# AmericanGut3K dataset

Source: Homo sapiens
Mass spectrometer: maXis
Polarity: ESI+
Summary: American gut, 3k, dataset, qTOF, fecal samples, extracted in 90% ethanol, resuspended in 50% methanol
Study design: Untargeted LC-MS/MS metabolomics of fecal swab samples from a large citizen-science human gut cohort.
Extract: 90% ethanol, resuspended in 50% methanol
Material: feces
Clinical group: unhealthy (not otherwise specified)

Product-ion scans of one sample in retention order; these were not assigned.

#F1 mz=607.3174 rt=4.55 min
289.154=100
293.182=44
229.135=23
273.122=23
166.079=22
272.146=17
604.335=17
607.314=15
274.124=12
290.151=12

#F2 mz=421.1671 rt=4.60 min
201.046=100
203.041=18
167.074=17
143.101=16
166.074=14
165.067=14
204.049=13
202.049=12
323.200=10
101.060=9

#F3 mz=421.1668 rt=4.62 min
201.047=100
203.041=25
166.078=20
202.045=15
143.105=8
190.008=7
343.167=7
343.204=7
165.066=7
300.132=6

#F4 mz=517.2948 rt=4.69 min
517.300=100
308.952=11
384.701=9
225.192=8
145.098=8
171.136=8
217.121=7
302.899=7
393.222=7
241.050=7

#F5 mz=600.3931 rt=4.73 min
169.122=100
600.392=83
583.369=31
598.337=22
539.236=17
255.057=16
133.088=15
584.366=14
479.221=13
413.203=12

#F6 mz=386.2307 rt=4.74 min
386.236=100
349.215=60
161.103=57
171.078=49
121.063=49
177.125=41
339.234=39
109.063=32
332.211=32
101.059=32

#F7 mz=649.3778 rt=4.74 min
649.374=100
133.085=15
178.112=12
644.357=10
177.114=8
636.417=7
89.060=7
647.356=7
209.109=7
445.275=7

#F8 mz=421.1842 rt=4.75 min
201.046=100
165.067=40
166.081=40
203.044=27
161.134=16
202.050=14
229.086=11
241.183=10
131.067=9
201.016=9

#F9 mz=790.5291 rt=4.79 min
409.235=100
387.253=61
369.241=31
388.256=23
370.245=18
323.230=9
351.230=8
404.276=8
410.237=6
334.221=3

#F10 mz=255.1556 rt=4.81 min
255.155=100
249.122=30
240.116=23
208.110=11
199.065=10
201.126=8
89.058=8
197.049=7
231.113=7
222.104=6

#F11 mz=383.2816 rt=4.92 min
171.137=100
172.140=12
365.252=10

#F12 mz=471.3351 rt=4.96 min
171.137=100
453.306=13
172.140=12
89.058=4
454.309=3

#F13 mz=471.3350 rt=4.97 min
171.137=100
453.305=15
172.139=10
454.306=5
471.334=3
133.084=3

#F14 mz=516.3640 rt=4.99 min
171.137=100
514.359=22
497.331=18
172.140=11
89.058=4
498.335=4
133.084=4

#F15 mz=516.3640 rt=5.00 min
171.136=100
514.358=22
497.333=16
172.140=10
498.335=5
133.084=5
89.058=4

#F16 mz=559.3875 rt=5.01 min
171.137=100
541.358=23
559.387=13
172.140=11
542.362=6
133.084=5
89.058=5
177.110=3

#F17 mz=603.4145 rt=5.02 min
171.136=100
603.414=14
585.384=13
172.140=11
89.059=6
133.084=5
586.387=4

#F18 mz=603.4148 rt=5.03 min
171.137=100
603.415=22
585.385=20
172.140=10
586.387=7
133.085=6
89.058=5
177.111=3

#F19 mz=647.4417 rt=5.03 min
171.136=100
647.442=16
172.140=12
629.411=11
89.058=8
133.084=7
630.412=3

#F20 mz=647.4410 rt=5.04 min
171.137=100
647.442=27
629.412=17
172.140=13
133.084=7
89.058=6
630.411=6
177.111=3

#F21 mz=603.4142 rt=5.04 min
171.136=100
603.415=15
585.384=13
172.140=9
133.084=5
89.058=5
586.387=4

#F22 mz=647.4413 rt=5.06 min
171.136=100
647.440=28
629.410=18
172.140=11
133.084=8
89.058=6
630.415=6
177.111=3

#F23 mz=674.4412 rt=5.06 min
171.136=100
172.139=10
133.084=10
89.059=7
674.439=5
177.110=5

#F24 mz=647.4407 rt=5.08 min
171.136=100
647.442=15
133.084=9
629.410=9
172.140=8
89.058=5
177.111=4
630.415=4

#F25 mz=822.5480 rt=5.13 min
822.544=100
171.136=80
177.110=7
133.084=7
172.139=7
805.507=7
89.060=5

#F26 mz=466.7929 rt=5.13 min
171.137=100
133.085=22
172.138=18
89.058=10
229.146=9
287.154=8
347.185=8
407.205=7
465.271=7
413.241=7

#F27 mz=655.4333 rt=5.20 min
371.256=100
389.268=57
325.252=48
372.261=24
326.254=18
655.429=17
353.247=15
98.982=13
147.116=12
390.272=9

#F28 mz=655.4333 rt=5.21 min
371.257=100
389.267=68
325.251=41
372.260=31
655.432=27
390.271=19
353.246=14
98.982=10
326.255=10
307.242=9

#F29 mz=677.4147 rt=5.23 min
411.248=100
412.251=25
677.407=23
357.141=8
221.139=6
289.156=5
495.344=5
499.257=5
655.027=5
199.130=5

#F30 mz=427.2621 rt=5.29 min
285.241=100
286.248=30
408.252=22
365.208=15
427.259=13
254.247=10
216.064=9
211.206=5
234.159=4
425.246=4

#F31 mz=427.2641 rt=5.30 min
285.242=100
286.244=27
408.247=14
427.261=13
254.248=9
425.216=8
142.025=8
425.256=8
409.253=7
411.296=7

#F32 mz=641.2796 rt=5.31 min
641.277=100
639.298=56
581.272=15
461.212=14
199.148=13
582.256=12
580.283=11
521.237=10
579.286=10
200.146=9

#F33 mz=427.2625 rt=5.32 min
285.240=100
408.252=19
425.255=19
254.245=12
286.236=10
425.227=10
85.100=9
155.004=7
84.082=6
286.261=6

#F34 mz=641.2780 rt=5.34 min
641.279=100
639.297=53
579.272=40
581.265=34
519.265=22
199.149=18
259.166=13
185.151=12
239.177=12
582.271=12

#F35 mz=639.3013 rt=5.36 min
199.147=100
639.310=83
143.084=38
259.167=34
323.254=29
579.278=25
582.261=25
519.258=24
581.248=22
637.284=22

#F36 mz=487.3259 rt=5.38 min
487.321=100
485.302=20
421.133=15
353.236=14
484.260=12
444.147=12
215.175=11
485.266=11
173.127=10
309.166=10

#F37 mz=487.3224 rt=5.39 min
487.320=100
485.302=30
133.101=28
187.149=25
444.155=25
175.148=22
419.180=22
247.166=21
215.173=20
421.134=15

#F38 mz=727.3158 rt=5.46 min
727.316=100
725.328=58
225.159=21
607.282=20
667.279=20
413.263=18
547.260=17
183.120=16
665.314=16
285.180=15

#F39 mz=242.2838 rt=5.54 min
242.280=100
113.130=10
100.112=9
227.202=7
99.114=7

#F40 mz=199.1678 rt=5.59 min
199.167=100
126.972=7
95.084=5
158.188=4
85.099=4

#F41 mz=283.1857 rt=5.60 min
283.184=100
212.214=11
89.119=8
267.136=7
273.152=7
233.821=7
242.164=7
123.077=6
131.085=6
247.243=5

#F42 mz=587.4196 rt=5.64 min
199.168=100
569.388=18
587.418=17
200.171=13
570.391=7
133.085=5
89.058=4

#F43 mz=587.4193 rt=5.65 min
199.168=100
569.389=20
587.420=17
200.172=12
570.394=7
133.084=5
89.058=4

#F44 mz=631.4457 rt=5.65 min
199.168=100
631.447=15
200.171=13
613.416=10
133.085=7
89.059=5
614.419=4

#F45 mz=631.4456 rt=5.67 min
199.168=100
631.447=17
200.171=14
613.417=11
133.085=6
89.058=6
614.419=3

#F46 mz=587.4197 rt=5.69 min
199.168=100
569.389=16
587.419=14
200.171=12
133.084=6
570.394=5
89.058=4

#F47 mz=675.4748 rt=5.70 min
199.168=100
675.472=20
200.172=14
657.442=9
133.085=7
89.059=6
658.450=3
177.111=3

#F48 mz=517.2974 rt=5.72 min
517.298=100
184.073=17
459.294=6
199.171=4
363.164=4
104.104=3
135.115=3
460.297=3
133.086=3
515.355=3

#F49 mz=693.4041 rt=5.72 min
693.403=100
371.164=11
691.448=7
691.407=5
349.181=4
199.171=4
635.389=4
690.458=4
363.164=3
89.061=3

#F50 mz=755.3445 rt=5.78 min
755.350=100
753.368=76
695.319=27
575.297=15
694.351=14
752.356=14
635.319=14
513.282=13
254.196=11
281.245=11

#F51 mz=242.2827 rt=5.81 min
242.279=100
85.099=19
113.034=9
111.113=9
99.079=9
127.150=8
137.095=8
224.144=5

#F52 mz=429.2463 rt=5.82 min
429.245=100
233.191=8
95.081=7
109.099=6
427.265=6
426.238=6
190.161=6
235.202=6
191.176=6
151.111=5

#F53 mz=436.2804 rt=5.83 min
177.162=100
121.100=98
357.224=90
297.199=76
377.225=71
379.207=60
107.084=53
358.234=53
81.068=47
237.184=47

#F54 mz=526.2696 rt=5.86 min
526.273=100
465.246=77
405.225=56
523.288=42
345.200=36
203.179=28
524.290=23
466.243=21
403.246=18
95.087=15

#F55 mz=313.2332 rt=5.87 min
313.234=100
295.235=2
223.061=2
193.194=2
259.106=2
268.262=2
167.100=2
261.215=1
98.980=1
249.218=1

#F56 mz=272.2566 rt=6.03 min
230.246=100
272.260=86
254.242=36
231.255=31
212.233=16
109.107=12
169.157=10
145.102=9
205.029=8
106.084=7

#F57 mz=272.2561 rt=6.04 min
272.257=100
230.247=95
212.238=53
231.252=31
254.243=29
211.166=8
112.149=7
180.990=7
255.235=7
235.208=6

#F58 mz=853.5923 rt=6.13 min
853.585=100
177.107=7
793.395=5
850.575=5
851.526=5
453.248=4
851.442=4
87.043=4
567.289=3
340.324=3

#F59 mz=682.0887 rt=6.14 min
682.091=100
680.434=87
133.083=61
247.206=51
89.059=50
177.111=50
221.138=47
679.430=40
680.097=34
407.205=34

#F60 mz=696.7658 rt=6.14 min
637.325=100
89.057=66
696.767=59
695.108=58
694.777=50
133.085=36
577.298=32
517.281=31
457.263=27
291.228=26

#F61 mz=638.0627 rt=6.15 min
638.054=100
89.058=99
133.085=75
177.111=59
630.396=40
636.073=34
636.405=32
221.139=24
210.118=24
291.231=22

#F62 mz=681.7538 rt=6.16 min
133.085=100
89.058=87
681.751=57
177.109=42
247.202=39
680.101=38
291.226=31
144.076=29
265.159=24
679.453=22

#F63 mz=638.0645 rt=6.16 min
638.059=100
133.084=91
89.058=80
177.110=47
636.398=40
221.138=38
636.072=36
144.075=28
166.089=27
291.232=26

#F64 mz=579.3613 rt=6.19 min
89.058=100
177.111=97
133.084=92
579.356=47
85.099=45
121.062=37
291.229=31
188.102=31
451.229=29
227.200=28

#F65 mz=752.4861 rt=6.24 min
752.487=100
749.953=4
749.452=4
551.304=3
133.084=2
227.200=2
228.203=2
750.453=2

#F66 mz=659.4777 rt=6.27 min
227.199=100
659.478=16
228.203=15
641.449=8
133.084=6
89.058=5
642.450=3

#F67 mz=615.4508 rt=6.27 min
227.199=100
228.203=15
615.451=12
597.422=11
89.058=5
133.085=5
598.425=4

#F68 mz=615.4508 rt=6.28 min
227.199=100
615.450=19
597.421=16
228.202=16
89.058=5
598.425=5
133.085=5

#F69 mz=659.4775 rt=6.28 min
227.199=100
228.203=16
659.478=14
641.447=9
133.085=6
89.059=5
642.450=3

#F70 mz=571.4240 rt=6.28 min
227.199=100
228.203=15
553.394=12
571.425=8
89.058=4
554.400=4
133.084=3

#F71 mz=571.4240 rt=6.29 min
227.200=100
553.395=19
228.203=15
571.424=13
554.399=6
133.084=4
89.059=3

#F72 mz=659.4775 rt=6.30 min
227.199=100
228.202=16
659.477=13
641.448=8
133.084=5
89.058=5

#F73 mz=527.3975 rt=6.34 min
227.199=100
509.368=16
228.203=14
527.396=4
510.370=4
133.084=3
89.058=3

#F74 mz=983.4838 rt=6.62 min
983.488=100
981.508=27
923.461=17
981.627=16
683.375=10
979.493=10
863.449=9
743.406=7
804.426=7
563.343=6

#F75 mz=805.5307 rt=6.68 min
805.529=100
729.414=3
749.415=3
751.381=3
369.279=3
89.057=3
802.600=2
571.331=2
171.112=2
309.252=2

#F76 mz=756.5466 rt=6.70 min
756.551=100
753.407=98
325.272=88
754.407=79
307.257=34
89.057=30
133.082=23
227.198=23
694.385=19
326.273=19

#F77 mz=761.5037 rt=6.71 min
761.503=100
326.274=5
585.345=4
759.427=3
758.558=3
133.087=3
525.328=3
705.384=3
308.267=3
309.271=3

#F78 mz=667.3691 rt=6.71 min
667.368=100
665.390=29
325.274=25
607.353=24
547.325=19
307.263=17
608.340=14
227.198=11
487.294=11
427.280=10

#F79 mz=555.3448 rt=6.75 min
555.346=100
255.231=62
553.302=35
89.060=22
227.198=19
256.238=15
553.362=13
119.084=10
228.201=9
166.089=8

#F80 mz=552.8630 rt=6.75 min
255.230=100
227.199=48
89.057=22
256.233=22
231.211=20
551.325=16
544.353=14
133.090=13
552.862=13
177.110=12

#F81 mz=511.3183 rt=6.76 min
511.318=100
255.231=93
256.234=21
177.110=9
89.058=9
133.085=8
500.822=7
500.326=5
227.197=4
395.226=4

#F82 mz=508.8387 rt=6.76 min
255.230=100
256.238=26
507.290=15
133.082=15
500.327=11
89.057=10
177.111=8
211.204=7
395.224=5
447.271=5

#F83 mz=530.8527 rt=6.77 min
255.230=100
529.334=16
256.235=15
89.058=11
265.170=4
188.102=4
133.084=4
529.289=4
254.145=4
522.341=4

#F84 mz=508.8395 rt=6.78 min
255.230=100
256.233=14
507.286=11
89.057=11
133.086=9
500.328=7
227.201=5
97.100=4
447.267=4
232.125=4

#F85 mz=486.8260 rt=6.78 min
255.231=100
256.230=10
89.058=10
177.111=10
133.083=8
485.309=8
211.203=3
478.821=3
109.104=3

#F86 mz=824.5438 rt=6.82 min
824.544=100
255.230=3
820.590=3
256.233=2
595.330=2

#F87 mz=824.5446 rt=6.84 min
824.545=100
255.231=3
256.234=2
595.331=2
820.592=2

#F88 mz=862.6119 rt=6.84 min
255.230=100
862.612=42
256.233=15
133.084=10
89.058=7
177.110=4

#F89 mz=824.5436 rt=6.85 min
824.545=100
255.231=3
256.233=3
595.331=2
821.598=2
820.595=1

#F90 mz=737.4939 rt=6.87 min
735.488=100
737.494=10

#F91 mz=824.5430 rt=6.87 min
824.544=100
255.231=4
595.333=3
820.588=3
256.233=2
821.598=1

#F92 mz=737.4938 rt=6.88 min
735.487=100
737.493=10

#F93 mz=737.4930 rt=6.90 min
735.488=100
737.494=10

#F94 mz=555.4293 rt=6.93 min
255.231=100
256.234=18
537.399=14
555.429=6
538.403=5

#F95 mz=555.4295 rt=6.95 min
255.231=100
256.234=16
537.399=13
555.430=5
538.404=4

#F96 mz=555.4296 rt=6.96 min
255.231=100
256.234=19
537.399=13
555.429=6
538.403=4

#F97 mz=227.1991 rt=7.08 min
227.199=100
179.962=12
168.920=10
97.096=8
202.966=5

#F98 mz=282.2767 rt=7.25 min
282.278=100
83.085=25
151.149=17
139.109=14
248.245=13
114.096=11
124.114=11
138.098=9
97.098=9
109.100=9

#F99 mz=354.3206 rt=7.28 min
331.303=100
332.321=47
121.072=30
263.247=30
117.077=24
113.079=23
213.124=22
315.299=21
83.044=20
314.285=20

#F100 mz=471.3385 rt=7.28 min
469.313=100
233.223=82
125.097=53
111.117=52
143.924=52
289.248=52
355.283=52
227.197=49
247.169=47
160.074=45
